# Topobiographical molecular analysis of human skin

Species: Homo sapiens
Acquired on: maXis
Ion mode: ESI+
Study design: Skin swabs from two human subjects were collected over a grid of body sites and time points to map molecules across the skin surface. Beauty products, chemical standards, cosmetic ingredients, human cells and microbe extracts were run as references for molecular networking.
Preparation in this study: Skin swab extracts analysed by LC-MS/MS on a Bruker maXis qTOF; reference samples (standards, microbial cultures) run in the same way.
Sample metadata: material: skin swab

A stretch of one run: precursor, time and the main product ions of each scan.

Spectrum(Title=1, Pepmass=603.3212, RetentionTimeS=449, mz_array=[131.0092, 142.9378, 160.9477, 195.0624, 224.0171, 239.0852, 241.2470, 257.0520, 430.4875, 480.4035, 483.3557, 524.4498, 601.4780, 603.3166], intensity_array=[53, 173, 58, 58, 53, 53, 58, 61, 61, 80, 80, 80, 61, 999])

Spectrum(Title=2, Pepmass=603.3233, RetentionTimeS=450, mz_array=[155.1046, 239.0870, 283.1142, 350.2074, 392.3410, 479.4004, 483.3749, 484.3727, 499.3722, 523.4166, 524.4542, 524.5393, 525.4476, 603.3158], intensity_array=[34, 40, 29, 30, 36, 46, 41, 53, 34, 86, 194, 30, 53, 999])

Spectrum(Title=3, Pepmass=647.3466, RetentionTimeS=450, mz_array=[133.0972, 141.9440, 142.9429, 149.0248, 237.0716, 239.0829, 287.1470, 523.3470, 527.3866, 528.3986, 543.3779, 568.4659, 597.8699, 647.3407], intensity_array=[44, 46, 43, 44, 53, 114, 43, 39, 174, 75, 67, 50, 43, 999])

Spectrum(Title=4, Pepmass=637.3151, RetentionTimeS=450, mz_array=[116.0861, 147.1157, 151.0827, 163.0148, 175.0143, 227.0457, 260.9928, 298.1550, 337.0220, 356.0317, 437.3370, 501.3761, 581.2463, 582.2408], intensity_array=[199, 324, 142, 278, 221, 142, 131, 165, 999, 136, 136, 153, 573, 295])

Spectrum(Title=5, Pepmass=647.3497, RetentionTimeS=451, mz_array=[142.9381, 177.1161, 200.1036, 239.0835, 265.1040, 289.1794, 391.2692, 527.3928, 528.3988, 543.3910, 567.3914, 567.4478, 568.4755, 647.3404], intensity_array=[33, 23, 21, 56, 25, 22, 29, 129, 66, 34, 23, 27, 52, 999])

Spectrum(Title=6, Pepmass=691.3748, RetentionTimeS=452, mz_array=[185.0102, 212.0465, 221.0748, 221.1339, 235.2018, 243.1218, 283.1120, 452.2509, 549.0709, 568.4464, 569.3522, 571.4174, 572.4218, 691.3661], intensity_array=[64, 64, 70, 67, 70, 94, 64, 82, 64, 70, 67, 254, 164, 999])

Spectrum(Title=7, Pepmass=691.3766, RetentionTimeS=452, mz_array=[133.0881, 142.9442, 239.0860, 265.1667, 340.9569, 366.1299, 391.2841, 419.8984, 568.4540, 571.4164, 572.4197, 591.4368, 611.4637, 691.3683], intensity_array=[36, 33, 64, 43, 39, 36, 48, 39, 38, 239, 101, 43, 43, 999])

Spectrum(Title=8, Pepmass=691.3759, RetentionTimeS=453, mz_array=[142.1027, 197.0779, 239.0845, 243.1591, 265.0986, 303.2505, 352.1523, 365.1346, 571.4159, 572.4229, 587.4042, 590.4401, 611.4744, 689.4669], intensity_array=[173, 197, 382, 154, 240, 154, 160, 277, 999, 284, 173, 166, 173, 228])

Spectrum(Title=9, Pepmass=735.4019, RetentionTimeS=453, mz_array=[105.0678, 106.0708, 266.1043, 280.1482, 283.1128, 615.4457, 616.4470, 617.4525, 634.4492, 634.4652, 635.4639, 655.4803, 664.2831, 735.3928], intensity_array=[62, 53, 60, 53, 76, 410, 137, 57, 71, 87, 124, 82, 60, 999])

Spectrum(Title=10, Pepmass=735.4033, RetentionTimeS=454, mz_array=[133.0858, 175.0374, 175.1321, 239.0824, 309.2767, 429.9348, 615.4421, 616.4507, 617.4628, 631.4376, 635.4569, 655.5015, 732.5994, 735.3957], intensity_array=[69, 45, 45, 97, 60, 49, 316, 110, 54, 50, 47, 50, 43, 999])

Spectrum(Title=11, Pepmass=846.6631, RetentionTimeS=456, mz_array=[173.1512, 231.1975, 232.2022, 237.1482, 267.1159, 289.2372, 397.9174, 514.7774, 689.7646, 721.5115, 735.3788, 765.5262, 829.6251, 846.6505], intensity_array=[175, 144, 80, 49, 49, 68, 44, 51, 49, 108, 51, 72, 80, 999])

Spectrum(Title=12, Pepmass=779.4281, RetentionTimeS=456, mz_array=[133.0835, 207.1793, 285.8339, 353.1617, 431.3252, 659.4702, 659.6897, 660.4689, 677.4768, 678.4869, 699.5132, 745.4790, 775.2737, 779.4214], intensity_array=[63, 66, 63, 63, 79, 259, 73, 205, 133, 231, 111, 82, 70, 999])

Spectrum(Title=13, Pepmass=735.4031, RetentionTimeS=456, mz_array=[127.0705, 133.0846, 155.1022, 173.1565, 177.1268, 283.1043, 517.9941, 563.7590, 615.4548, 635.4678, 655.4974, 656.4986, 689.0338, 732.3935], intensity_array=[301, 397, 315, 328, 288, 288, 328, 342, 999, 342, 397, 383, 342, 370])

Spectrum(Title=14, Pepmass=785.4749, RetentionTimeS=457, mz_array=[142.9454, 270.0353, 293.1607, 295.1897, 309.2697, 369.3096, 433.1480, 523.8159, 532.4603, 654.4457, 732.4705, 774.4990, 781.6863, 785.4675], intensity_array=[69, 69, 69, 66, 85, 63, 69, 72, 82, 63, 82, 63, 72, 999])

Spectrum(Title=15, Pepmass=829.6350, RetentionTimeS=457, mz_array=[115.1113, 117.0913, 173.1536, 174.1600, 175.1324, 231.1945, 232.1993, 233.1735, 309.2776, 349.2506, 365.2795, 407.2891, 573.4186, 829.6241], intensity_array=[251, 195, 999, 101, 94, 303, 195, 115, 157, 125, 104, 101, 101, 167])

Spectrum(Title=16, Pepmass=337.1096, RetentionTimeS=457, mz_array=[90.8789, 151.0803, 221.0868, 257.2448, 275.2566, 294.2306, 294.7287, 295.1966, 303.2333, 313.2073, 331.2195, 332.2214, 335.2416, 337.1059], intensity_array=[63, 52, 66, 96, 60, 55, 55, 55, 123, 85, 85, 57, 63, 999])

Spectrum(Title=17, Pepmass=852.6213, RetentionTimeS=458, mz_array=[116.0798, 163.9886, 174.1609, 271.1636, 295.1964, 313.2086, 339.2886, 441.2294, 442.2204, 467.3593, 848.6630, 849.6593, 850.4784, 852.6095], intensity_array=[26, 21, 36, 21, 21, 22, 25, 35, 22, 21, 68, 87, 28, 999])

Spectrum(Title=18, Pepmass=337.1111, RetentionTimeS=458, mz_array=[130.0506, 213.0204, 257.2418, 281.1808, 294.2362, 295.2010, 312.2397, 314.2001, 317.0166, 319.1938, 335.1813, 335.2225, 335.2941, 337.1064], intensity_array=[58, 63, 52, 55, 66, 63, 63, 99, 69, 55, 85, 55, 58, 999])

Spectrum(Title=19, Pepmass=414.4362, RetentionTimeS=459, mz_array=[107.0686, 110.0991, 117.0912, 124.9904, 187.0266, 317.3038, 318.3060, 372.7063, 378.4161, 390.2176, 396.4203, 397.4241, 411.3674, 414.4312], intensity_array=[381, 103, 161, 64, 151, 376, 90, 66, 88, 76, 623, 166, 66, 999])

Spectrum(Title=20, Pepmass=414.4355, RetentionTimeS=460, mz_array=[107.0701, 109.1022, 113.0771, 117.0897, 187.0237, 317.3050, 318.3066, 396.4199, 397.4201, 405.2684, 411.2983, 412.3105, 412.3674, 414.4308], intensity_array=[129, 64, 55, 129, 74, 161, 58, 792, 127, 58, 76, 108, 81, 999])

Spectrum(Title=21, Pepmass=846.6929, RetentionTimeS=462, mz_array=[115.1158, 167.0143, 173.1559, 174.1574, 289.2286, 337.1060, 466.3328, 515.7343, 561.3165, 638.3771, 675.9713, 818.4620, 829.6179, 831.6306], intensity_array=[999, 631, 473, 683, 526, 631, 500, 578, 526, 526, 552, 552, 920, 657])

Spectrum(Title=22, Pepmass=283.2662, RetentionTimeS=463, mz_array=[95.0860, 98.1075, 109.1000, 137.1298, 140.8754, 141.0926, 141.1304, 149.1325, 153.1286, 163.1901, 191.1826, 195.1762, 247.2391, 265.2520], intensity_array=[461, 359, 333, 551, 333, 333, 423, 768, 474, 320, 346, 500, 999, 461])

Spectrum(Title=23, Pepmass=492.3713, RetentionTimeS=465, mz_array=[121.0958, 135.1164, 143.1065, 144.0765, 166.0931, 221.1310, 265.1634, 270.2313, 357.2784, 362.2182, 456.5059, 474.3523, 483.8694, 492.3664], intensity_array=[41, 58, 40, 40, 40, 40, 40, 38, 40, 43, 41, 45, 43, 999])

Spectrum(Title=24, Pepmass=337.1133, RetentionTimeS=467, mz_array=[155.0996, 239.1392, 243.0535], intensity_array=[908, 999, 908])

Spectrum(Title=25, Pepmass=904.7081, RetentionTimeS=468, mz_array=[115.1092, 117.0907, 173.1550, 191.1694, 231.1939, 306.2002, 325.0165, 369.1792, 485.2037, 502.2329, 550.5203, 687.4245, 750.4914, 824.5409], intensity_array=[777, 500, 555, 389, 999, 426, 389, 407, 370, 407, 444, 444, 370, 389])

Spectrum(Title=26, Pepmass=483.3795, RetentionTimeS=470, mz_array=[95.0827, 99.1162, 111.0460, 112.0855, 141.1122, 175.1109, 241.2560, 383.3154, 435.3641, 436.3632, 480.3741, 481.2923, 481.3666, 483.3745], intensity_array=[122, 128, 122, 133, 170, 138, 133, 282, 133, 271, 266, 197, 999, 574])

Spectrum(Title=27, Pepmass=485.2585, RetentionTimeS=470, mz_array=[97.0646, 132.0716, 141.1107, 142.9398, 167.1067, 241.1500, 243.1435, 322.2235, 339.7611, 406.3902, 424.0926, 449.3637, 482.3680, 483.3646], intensity_array=[229, 250, 354, 416, 219, 302, 229, 250, 239, 416, 229, 229, 260, 999])

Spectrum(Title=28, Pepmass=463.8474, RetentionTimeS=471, mz_array=[117.0927, 173.1544, 214.1529, 231.1979, 243.1738, 272.1974, 301.2210, 383.3132, 384.3152, 452.8468, 453.8513, 455.3288, 455.8315, 463.8420], intensity_array=[240, 408, 249, 237, 249, 221, 156, 999, 277, 268, 168, 622, 389, 218])

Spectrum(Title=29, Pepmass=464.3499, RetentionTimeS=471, mz_array=[115.1140, 116.1162, 163.0809, 173.1513, 174.1611, 188.1059, 214.1567, 231.1975, 240.7932, 383.3106, 384.3154, 406.3253, 429.2795, 461.2930], intensity_array=[136, 76, 76, 339, 143, 79, 82, 105, 79, 999, 301, 82, 117, 89])

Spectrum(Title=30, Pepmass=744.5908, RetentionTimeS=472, mz_array=[133.0905, 177.1373, 178.1177, 269.7184, 353.1230, 353.2150, 357.3310, 397.2420, 441.9350, 642.5276, 656.0486, 727.5594, 728.5625, 744.5842], intensity_array=[46, 46, 60, 60, 49, 49, 49, 53, 51, 51, 49, 197, 70, 999])

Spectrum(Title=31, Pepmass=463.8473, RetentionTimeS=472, mz_array=[115.1110, 117.0904, 173.1555, 185.1347, 214.1568, 233.1772, 243.1762, 272.1992, 383.3124, 452.8497, 453.3539, 453.8565, 455.3265, 455.8293], intensity_array=[436, 310, 999, 201, 209, 236, 205, 297, 938, 462, 371, 209, 964, 580])

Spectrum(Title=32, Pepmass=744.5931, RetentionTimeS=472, mz_array=[109.1001, 115.1179, 133.0882, 174.1574, 214.1607, 287.1363, 291.2136, 298.1724, 405.3364, 504.3077, 519.2621, 655.2803, 727.5518, 728.5499], intensity_array=[162, 155, 408, 148, 267, 148, 148, 141, 162, 141, 176, 141, 999, 225])

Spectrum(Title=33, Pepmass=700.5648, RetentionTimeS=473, mz_array=[103.0742, 133.0819, 189.0616, 309.1987, 313.3086, 327.1964, 328.2257, 402.3718, 463.4051, 683.5289, 684.4648, 684.5327, 698.6332, 700.5585], intensity_array=[51, 81, 53, 79, 67, 53, 51, 60, 53, 316, 53, 63, 72, 999])

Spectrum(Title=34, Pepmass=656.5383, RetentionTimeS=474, mz_array=[117.0920, 172.1405, 177.1148, 221.1334, 239.1489, 265.1605, 269.2794, 276.1664, 522.4750, 568.2532, 639.5073, 640.5139, 641.5121, 656.5305], intensity_array=[60, 62, 100, 106, 60, 60, 84, 60, 60, 62, 387, 95, 89, 999])

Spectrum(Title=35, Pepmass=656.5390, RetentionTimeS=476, mz_array=[117.0930, 133.0873, 157.1067, 177.1123, 221.1328, 265.1674, 381.2252, 417.2585, 493.4502, 573.0872, 639.5060, 640.5056, 641.5007, 654.4846], intensity_array=[168, 196, 147, 288, 158, 130, 130, 130, 158, 130, 999, 185, 413, 136])

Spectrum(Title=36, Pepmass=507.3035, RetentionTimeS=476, mz_array=[107.9671, 135.1118, 137.0995, 176.9231, 177.1665, 187.1474, 219.2194, 405.3641, 427.3380, 428.3439, 450.6628, 464.3640, 485.8030, 505.3410], intensity_array=[64, 67, 64, 67, 70, 67, 64, 67, 999, 306, 73, 67, 112, 83])

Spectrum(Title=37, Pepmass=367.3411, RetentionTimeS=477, mz_array=[105.0678, 111.1174, 145.1019, 147.1185, 160.1130, 161.1319, 201.1605, 215.1849, 243.1003, 344.8595, 345.2251, 365.1371, 365.2093, 365.2746], intensity_array=[84, 49, 135, 93, 73, 75, 73, 53, 68, 49, 51, 999, 53, 75])

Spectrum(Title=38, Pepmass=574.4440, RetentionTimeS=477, mz_array=[105.0352, 107.9777, 116.1098, 128.9488, 140.0555, 142.0838, 211.2455, 313.2825, 337.1133, 339.2118, 450.4222, 528.9886, 572.2692, 574.4372], intensity_array=[123, 123, 174, 129, 135, 135, 181, 161, 135, 148, 174, 142, 148, 999])

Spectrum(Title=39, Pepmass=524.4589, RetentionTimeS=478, mz_array=[117.0952, 123.0443, 133.0850, 177.1130, 221.1393, 283.1746, 284.1818, 285.2092, 313.3096, 357.3370, 443.3148, 507.4257, 508.4263, 524.4559], intensity_array=[50, 50, 160, 130, 75, 178, 73, 57, 113, 55, 52, 999, 172, 344])

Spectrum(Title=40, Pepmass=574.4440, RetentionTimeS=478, mz_array=[172.1091, 193.1209, 193.1568, 239.1396, 268.1732, 283.1714, 299.2102, 316.0405, 433.0903, 450.4055, 450.4224, 494.4404, 509.9759, 572.4073], intensity_array=[372, 392, 451, 411, 490, 431, 411, 392, 411, 372, 803, 999, 490, 431])

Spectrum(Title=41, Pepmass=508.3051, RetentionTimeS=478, mz_array=[133.0798, 137.1182, 154.1258, 195.1273, 213.9734, 283.1781, 285.1689, 354.8327, 406.3666, 427.3409, 428.3431, 429.3460, 467.7962, 486.1204], intensity_array=[132, 63, 57, 55, 55, 155, 66, 63, 55, 999, 235, 75, 55, 63])

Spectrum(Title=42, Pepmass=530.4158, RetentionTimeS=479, mz_array=[119.0844, 127.1445, 181.0699, 204.1599, 215.1644, 225.1940, 264.1802, 273.2617, 450.4262, 456.3405, 463.3280, 483.3056, 527.4014, 530.4115], intensity_array=[68, 62, 65, 68, 119, 62, 70, 70, 68, 68, 70, 100, 87, 999])

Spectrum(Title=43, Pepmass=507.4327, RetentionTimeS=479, mz_array=[113.1342, 125.0971, 127.0728, 133.0880, 141.1091, 283.1750, 284.2730, 321.2003, 331.2763, 350.6877, 427.3389, 428.3419, 466.4014, 468.7917], intensity_array=[102, 93, 81, 102, 89, 89, 97, 85, 85, 93, 999, 272, 110, 118])

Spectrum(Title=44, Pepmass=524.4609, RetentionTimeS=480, mz_array=[133.0859, 177.1113, 219.1721, 225.2604, 237.2184, 265.1598, 273.2548, 283.1727, 313.3091, 357.3407, 418.9004, 507.4246, 508.4306, 509.4304], intensity_array=[87, 217, 64, 72, 84, 74, 79, 161, 128, 107, 74, 999, 294, 130])

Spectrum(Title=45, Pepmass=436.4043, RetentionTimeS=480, mz_array=[133.0850, 151.0972, 177.1118, 195.1224, 223.1309, 269.2874, 286.2774, 375.3358, 391.3330, 419.3278, 419.3708, 420.3708, 421.3454, 421.3805], intensity_array=[87, 65, 96, 414, 62, 155, 59, 56, 84, 59, 999, 267, 65, 104])

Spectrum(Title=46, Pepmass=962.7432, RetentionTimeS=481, mz_array=[115.1113, 173.1530, 215.1671, 231.1979, 311.2965, 312.2974, 327.0628, 347.2721, 465.3237, 515.9819, 841.6354, 922.0190, 945.7018, 962.7322], intensity_array=[67, 120, 77, 91, 95, 70, 70, 56, 67, 67, 70, 95, 95, 999])

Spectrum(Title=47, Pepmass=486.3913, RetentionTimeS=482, mz_array=[102.1034, 159.1441, 173.1539, 174.1571, 210.9967, 215.1292, 215.1671, 231.1895, 235.9707, 319.2183, 407.2192, 427.3001, 429.1597, 453.3633], intensity_array=[307, 292, 999, 323, 369, 292, 384, 338, 292, 292, 292, 292, 292, 292])

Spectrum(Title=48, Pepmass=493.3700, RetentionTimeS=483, mz_array=[115.1120, 117.0915, 173.1524, 214.1534, 234.1821, 243.1739, 301.2192, 481.8665, 482.3758, 482.8693, 484.3502, 484.8488, 490.3845, 490.8799], intensity_array=[338, 379, 476, 271, 307, 328, 359, 548, 527, 471, 999, 830, 323, 430])

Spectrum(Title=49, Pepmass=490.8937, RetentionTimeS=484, mz_array=[115.1109, 173.1530, 214.1568, 231.1966, 243.1756, 269.7186, 298.7395, 481.8715, 482.3730, 482.8725, 484.3488, 484.8503, 485.3502, 490.8868], intensity_array=[285, 586, 249, 156, 183, 162, 159, 999, 632, 311, 734, 305, 195, 273])

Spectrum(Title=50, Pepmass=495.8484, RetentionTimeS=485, mz_array=[115.1106, 118.0956, 173.1541, 214.1522, 272.1980, 272.7007, 484.3499, 484.8523, 485.3511, 485.8507, 492.8617, 493.3618, 493.8662, 495.8414], intensity_array=[193, 202, 275, 368, 254, 308, 718, 489, 184, 196, 522, 528, 386, 999])

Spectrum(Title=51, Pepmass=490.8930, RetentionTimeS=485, mz_array=[115.1118, 173.1537, 214.1530, 231.1946, 233.1727, 243.1747, 269.7208, 289.2378, 481.8729, 482.3754, 482.8699, 484.3487, 484.8510, 490.8865], intensity_array=[294, 563, 294, 215, 287, 301, 182, 180, 884, 999, 231, 743, 465, 395])

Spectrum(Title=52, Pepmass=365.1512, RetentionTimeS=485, mz_array=[107.0848, 149.0208, 243.0950, 245.1070, 309.2035, 363.2155], intensity_array=[575, 938, 999, 575, 635, 787])

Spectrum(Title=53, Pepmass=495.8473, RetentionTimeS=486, mz_array=[115.1110, 173.1527, 214.1558, 231.1957, 243.1780, 272.1982, 272.7000, 301.2194, 484.3487, 484.8580, 492.8602, 493.3595, 493.8666, 495.8409], intensity_array=[124, 263, 222, 145, 127, 198, 151, 168, 434, 222, 656, 780, 269, 999])

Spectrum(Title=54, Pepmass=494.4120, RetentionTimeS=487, mz_array=[115.1105, 117.0916, 173.1546, 174.1607, 185.1354, 214.1569, 215.1586, 231.1947, 243.1799, 267.1492, 348.2744, 387.2718, 449.3860, 450.3886], intensity_array=[573, 418, 917, 434, 999, 540, 426, 827, 393, 336, 360, 336, 745, 311])

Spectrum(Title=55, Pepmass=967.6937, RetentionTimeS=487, mz_array=[115.1136, 268.0982, 368.1604, 501.3695, 602.4144, 617.3104, 623.3237, 790.0101, 947.7275, 962.7306, 963.7374, 964.7397, 965.7396, 967.6896], intensity_array=[23, 25, 21, 25, 22, 34, 25, 23, 22, 27, 123, 111, 50, 999])

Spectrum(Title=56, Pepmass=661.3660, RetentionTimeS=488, mz_array=[121.0806, 151.0335, 337.0986, 371.2300, 538.4634, 541.4072, 542.4207, 581.4597, 582.4941, 583.5067, 646.6215, 658.8883, 659.5199, 661.3568], intensity_array=[59, 59, 71, 62, 81, 138, 66, 76, 81, 85, 64, 88, 128, 999])

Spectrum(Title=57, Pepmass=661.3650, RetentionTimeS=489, mz_array=[142.9370, 232.1204, 239.0855, 269.2550, 287.1563, 368.3854, 541.4053, 542.4096, 543.4188, 581.4003, 582.4927, 583.5016, 645.6813, 661.3567], intensity_array=[82, 46, 141, 69, 46, 55, 139, 61, 57, 76, 65, 57, 48, 999])

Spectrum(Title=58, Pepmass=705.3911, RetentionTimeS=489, mz_array=[126.0685, 143.1046, 265.1051, 337.1048, 365.1378, 429.0818, 541.4131, 585.4299, 586.4380, 586.4815, 617.3350, 617.5051, 702.5021, 705.3831], intensity_array=[66, 69, 69, 66, 121, 80, 66, 247, 118, 96, 85, 77, 74, 999])

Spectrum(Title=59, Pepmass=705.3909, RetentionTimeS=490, mz_array=[155.0725, 195.0593, 312.3260, 323.2201, 365.1315, 504.3387, 582.5030, 585.4349, 586.4424, 618.5125, 626.5291, 702.6306, 703.6288, 705.3827], intensity_array=[35, 40, 40, 37, 71, 38, 64, 231, 55, 59, 46, 42, 37, 999])

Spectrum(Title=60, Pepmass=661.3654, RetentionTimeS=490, mz_array=[133.0858, 138.0883, 142.9367, 195.0624, 218.1199, 298.1174, 327.7611, 541.4046, 542.4104, 581.4020, 581.4697, 582.4971, 659.4722, 661.3613], intensity_array=[85, 89, 130, 85, 81, 114, 85, 276, 102, 215, 93, 138, 203, 999])

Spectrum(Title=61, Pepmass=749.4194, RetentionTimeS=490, mz_array=[101.0595, 115.1144, 173.1528, 243.1157, 259.1952, 301.2976, 349.2260, 454.2363, 499.3993, 580.7421, 629.4615, 630.4669, 648.4846, 749.4089], intensity_array=[82, 79, 90, 79, 109, 90, 79, 82, 79, 86, 326, 94, 97, 999])

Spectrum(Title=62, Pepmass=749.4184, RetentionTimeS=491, mz_array=[109.1063, 127.0750, 187.1120, 233.1726, 291.2168, 485.9709, 574.5303, 626.5187, 629.4567, 630.4669, 631.4796, 648.4760, 661.3666, 749.4078], intensity_array=[37, 31, 33, 36, 32, 35, 36, 35, 305, 119, 40, 47, 35, 999])

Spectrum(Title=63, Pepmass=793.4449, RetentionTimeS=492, mz_array=[202.1479, 243.1343, 273.1873, 405.2961, 449.3220, 573.7109, 586.4141, 661.3605, 673.4861, 674.4981, 691.4885, 691.5984, 692.4987, 793.4346], intensity_array=[77, 83, 71, 77, 83, 80, 71, 71, 441, 77, 96, 83, 194, 999])

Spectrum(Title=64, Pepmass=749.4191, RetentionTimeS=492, mz_array=[175.1348, 239.0865, 331.1732, 365.1284, 626.5193, 627.5269, 629.4585, 630.4622, 647.4757, 648.4789, 649.4749, 669.5184, 670.5449, 749.4107], intensity_array=[46, 38, 37, 30, 44, 38, 207, 37, 74, 134, 64, 37, 30, 999])

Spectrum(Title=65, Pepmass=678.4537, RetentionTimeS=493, mz_array=[107.9630, 109.1022, 133.0836, 137.1066, 213.0467, 310.1375, 317.7109, 365.1347, 581.4647, 598.4899, 599.4894, 599.5683, 600.4727, 603.4413], intensity_array=[85, 89, 89, 89, 101, 97, 89, 201, 226, 999, 451, 105, 141, 322])

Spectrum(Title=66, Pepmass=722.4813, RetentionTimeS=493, mz_array=[175.1216, 186.0042, 187.1448, 205.0102, 323.2274, 414.3479, 599.4743, 625.5003, 626.5164, 626.6122, 642.5109, 643.5192, 647.4598, 719.3557], intensity_array=[55, 58, 55, 72, 63, 55, 63, 121, 185, 61, 999, 353, 135, 66])

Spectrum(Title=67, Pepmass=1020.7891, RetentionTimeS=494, mz_array=[115.1108, 117.0903, 118.1000, 173.1547, 232.2024, 233.1759, 289.2408, 291.2171, 327.8262, 490.8882, 581.4136, 646.5209, 1003.7354, 1020.7767], intensity_array=[17, 28, 22, 53, 32, 23, 29, 18, 18, 18, 30, 17, 26, 999])

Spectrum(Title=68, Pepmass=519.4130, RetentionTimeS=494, mz_array=[115.1096, 173.1530, 214.1534, 231.1916, 269.7176, 272.1927, 298.7365, 311.2890, 510.8927, 511.3959, 511.8945, 513.3704, 513.8721, 519.4053], intensity_array=[304, 374, 174, 257, 136, 146, 178, 133, 999, 758, 247, 241, 558, 793])

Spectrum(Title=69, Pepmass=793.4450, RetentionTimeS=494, mz_array=[95.0441, 177.0529, 415.2657, 444.4049, 449.3227, 453.3558, 552.7488, 580.9008, 673.4822, 674.4916, 675.4911, 691.4928, 693.4998, 760.3836], intensity_array=[160, 175, 168, 160, 160, 191, 214, 160, 999, 480, 275, 366, 336, 191])

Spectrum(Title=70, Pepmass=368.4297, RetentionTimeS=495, mz_array=[181.9939, 233.2211, 235.1104, 266.3008, 301.0939, 330.2510, 339.1639, 366.1416, 366.3314, 368.4242], intensity_array=[46, 42, 42, 52, 42, 35, 39, 204, 40, 999])

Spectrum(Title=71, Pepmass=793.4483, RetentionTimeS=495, mz_array=[97.1037, 102.0753, 133.0903, 184.0784, 265.1147, 289.1338, 542.4061, 569.4186, 673.4833, 674.4908, 692.4888, 693.4945, 791.5369, 791.5873], intensity_array=[421, 368, 368, 403, 386, 368, 508, 421, 999, 491, 473, 666, 386, 614])

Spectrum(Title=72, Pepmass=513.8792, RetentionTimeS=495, mz_array=[115.1104, 117.0904, 173.1523, 174.1578, 214.1549, 231.1944, 243.1733, 269.7222, 270.2178, 272.1955, 482.3656, 510.8935, 511.3927, 513.8742], intensity_array=[574, 220, 999, 285, 232, 216, 224, 247, 216, 285, 247, 475, 239, 243])

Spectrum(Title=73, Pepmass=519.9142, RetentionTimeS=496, mz_array=[115.1118, 117.0907, 173.1539, 214.1544, 231.1952, 269.7188, 270.2239, 298.7376, 510.8914, 511.3930, 511.8942, 512.3962, 513.3698, 513.8702], intensity_array=[177, 158, 429, 168, 168, 155, 105, 109, 999, 608, 286, 93, 565, 282])

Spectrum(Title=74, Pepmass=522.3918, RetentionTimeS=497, mz_array=[115.1109, 173.1531, 214.1557, 231.1946, 272.1978, 510.8913, 511.3952, 511.8955, 513.3691, 513.8712, 519.4062, 519.9056, 520.4049, 522.3853], intensity_array=[190, 631, 181, 231, 234, 549, 562, 203, 615, 316, 377, 525, 175, 999])

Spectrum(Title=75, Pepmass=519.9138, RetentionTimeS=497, mz_array=[115.1118, 117.0895, 173.1535, 214.1534, 231.1957, 233.1748, 243.1752, 269.7188, 510.8921, 511.3942, 511.8964, 513.3691, 513.8728, 519.9069], intensity_array=[205, 110, 389, 144, 176, 118, 116, 181, 999, 690, 187, 346, 214, 489])

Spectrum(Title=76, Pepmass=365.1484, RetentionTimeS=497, mz_array=[135.0471, 213.9530, 243.0997, 293.2595, 301.8260, 363.1740], intensity_array=[759, 759, 599, 999, 799, 879])

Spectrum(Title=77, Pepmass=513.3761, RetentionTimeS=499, mz_array=[101.0936, 115.1118, 117.0898, 118.0956, 173.1540, 175.1324, 185.1369, 231.1945, 233.1730, 289.2403, 290.2447, 291.2217, 292.2153, 347.2874], intensity_array=[132, 152, 152, 115, 999, 135, 207, 315, 169, 281, 122, 180, 115, 119])

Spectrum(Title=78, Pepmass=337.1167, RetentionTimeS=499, mz_array=[121.1025, 135.0032, 270.9084, 290.2203, 335.1919], intensity_array=[874, 874, 999, 999, 791])

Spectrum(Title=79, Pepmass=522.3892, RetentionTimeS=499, mz_array=[173.1534, 214.1550, 231.1940, 243.1777, 269.7224, 272.1944, 429.2765, 510.8908, 511.3951, 511.8925, 513.3693, 513.8721, 519.4034, 519.9073], intensity_array=[767, 506, 314, 228, 257, 326, 204, 579, 999, 387, 857, 677, 665, 755])

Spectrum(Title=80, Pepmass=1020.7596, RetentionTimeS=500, mz_array=[115.1133, 117.0930, 119.1110, 173.1519, 175.1305, 231.1984, 249.2045, 260.9330, 266.8399, 344.2321, 347.2762, 513.7226, 1018.7734, 1020.7745], intensity_array=[35, 32, 33, 108, 50, 53, 32, 36, 32, 32, 36, 33, 83, 999])

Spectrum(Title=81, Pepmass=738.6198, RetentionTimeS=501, mz_array=[145.1224, 146.1221, 217.1817, 218.1886, 289.2361, 290.2395, 349.2261, 433.3490, 434.3604, 505.4055, 599.4344, 649.5234, 721.5812, 722.5877], intensity_array=[999, 83, 356, 159, 366, 190, 83, 166, 118, 90, 149, 114, 114, 152])

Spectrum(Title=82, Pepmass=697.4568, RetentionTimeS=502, mz_array=[107.9650, 125.1460, 167.1042, 255.0921, 265.1116, 299.0690, 308.9935, 329.0076, 341.8643, 355.3045, 425.3219, 440.3859, 617.5111, 697.4470], intensity_array=[83, 108, 79, 72, 72, 87, 69, 69, 112, 72, 72, 69, 90, 999])

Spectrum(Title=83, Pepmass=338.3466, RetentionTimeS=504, mz_array=[91.0533, 97.0998, 107.9629, 123.1148, 125.1326, 128.0697, 139.1540, 156.1388, 205.1995, 223.2053, 254.2498, 255.2603, 303.3086, 321.3128], intensity_array=[448, 510, 448, 469, 489, 510, 510, 612, 693, 469, 938, 510, 591, 999])

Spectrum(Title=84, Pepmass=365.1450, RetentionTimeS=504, mz_array=[151.0876, 161.0889, 165.0672, 205.0840, 321.2856, 338.1871, 363.1843], intensity_array=[958, 999, 791, 916, 832, 999, 749])

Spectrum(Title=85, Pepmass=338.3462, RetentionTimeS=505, mz_array=[97.1018, 100.0766, 114.0877, 125.0971, 125.1326, 139.1125, 175.0663, 184.1675, 198.1875, 303.3030, 304.3106, 321.3134, 322.3171, 338.3423], intensity_array=[140, 118, 166, 237, 118, 153, 145, 118, 149, 215, 193, 556, 184, 999])

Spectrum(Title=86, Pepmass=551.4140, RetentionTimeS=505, mz_array=[117.0921, 173.1521, 231.1969, 289.2395, 539.9154, 540.4186, 542.3937, 542.8871, 548.4284, 548.4977, 548.9245, 549.4275, 549.4748, 551.4058], intensity_array=[203, 228, 210, 235, 604, 572, 333, 286, 706, 232, 456, 500, 242, 999])

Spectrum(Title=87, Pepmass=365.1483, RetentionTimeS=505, mz_array=[181.8867, 189.1736, 243.0954], intensity_array=[832, 799, 999])

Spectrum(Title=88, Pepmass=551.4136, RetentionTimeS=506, mz_array=[115.1122, 173.1537, 233.1717, 289.2378, 301.2198, 539.9152, 540.4126, 540.9147, 542.3899, 542.8887, 543.3919, 548.4235, 548.9286, 549.4308], intensity_array=[281, 531, 202, 245, 197, 802, 999, 359, 822, 324, 291, 640, 989, 475])

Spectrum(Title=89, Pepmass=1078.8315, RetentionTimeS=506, mz_array=[97.0607, 115.1072, 117.0911, 141.0477, 157.1242, 173.1550, 191.1641, 231.1962, 249.2013, 289.2558, 402.8145, 425.3138, 1061.7603, 1078.8176], intensity_array=[31, 102, 31, 32, 45, 52, 37, 62, 31, 52, 32, 39, 28, 999])

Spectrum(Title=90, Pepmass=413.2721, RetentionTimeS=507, mz_array=[112.1193, 119.0893, 132.0922, 159.1185, 173.1348, 189.0206, 210.0652, 229.9024, 283.2415, 301.1401, 395.3672, 396.3601, 410.3228, 411.3039], intensity_array=[534, 581, 999, 999, 930, 697, 581, 488, 581, 767, 953, 604, 650, 883])

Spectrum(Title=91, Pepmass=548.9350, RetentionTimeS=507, mz_array=[115.1120, 117.0908, 173.1538, 175.1315, 231.1951, 269.7189, 298.7399, 301.2151, 539.9125, 540.4146, 540.9168, 542.3895, 542.8955, 548.9280], intensity_array=[205, 234, 336, 107, 155, 161, 130, 96, 999, 701, 354, 258, 222, 701])
